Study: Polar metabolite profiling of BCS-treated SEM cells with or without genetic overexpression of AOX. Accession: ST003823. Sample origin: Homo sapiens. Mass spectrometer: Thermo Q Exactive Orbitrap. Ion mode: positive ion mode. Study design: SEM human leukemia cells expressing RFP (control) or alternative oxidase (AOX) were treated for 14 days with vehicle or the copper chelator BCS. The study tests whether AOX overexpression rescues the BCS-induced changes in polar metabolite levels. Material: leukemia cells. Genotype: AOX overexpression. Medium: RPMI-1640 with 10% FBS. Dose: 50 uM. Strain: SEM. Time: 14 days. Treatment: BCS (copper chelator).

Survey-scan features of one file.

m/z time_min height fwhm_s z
97.101 3.61 6.7e4 10 -
203.062 3.61 6.1e4 92 -
230.247 3.61 5.9e4 31 -
427.102 3.61 5.7e4 6 -
794.598 3.61 3.9e4 15 -
302.049 3.63 2.8e5 15 -
450.919 3.63 1.2e5 21 -
422.975 3.63 8.2e4 66 -
381.018 3.66 2.9e5 25 1
131.034 3.66 1.3e5 12 -
269.046 3.66 9.0e4 7 -
194.084 3.66 8.5e4 47 -
139.075 3.66 6.4e4 53 -
284.039 3.66 4.6e4 9 -
196.126 3.66 4.3e4 29 -
243.206 3.66 3.8e4 21 -
846.895 3.68 5.3e5 19 1
213.086 3.68 2.5e5 60 -
111.055 3.68 1.9e5 18 -
146.117 3.68 1.5e5 19 -
195.076 3.68 1.5e5 28 -
242.283 3.68 1.4e5 34 1
150.054 3.68 1.1e5 12 -
445.722 3.68 1.0e5 16 -
235.007 3.68 9.3e4 10 -
182.065 3.68 8.7e4 12 -
95.060 3.68 7.1e4 13 -
164.055 3.68 7.0e4 13 -
294.115 3.68 6.5e4 138 -
293.195 3.68 4.8e4 22 -
133.085 3.68 4.6e4 50 -
172.169 3.68 4.1e4 18 -
304.247 3.68 3.8e4 9 -
213.098 3.71 3.1e5 63 -
168.065 3.71 2.1e5 16 -
359.107 3.71 1.4e5 18 -
377.143 3.71 6.6e4 18 -
481.940 3.71 6.0e4 53 -
281.138 3.71 4.4e4 18 -
211.096 3.71 4.4e4 88 -
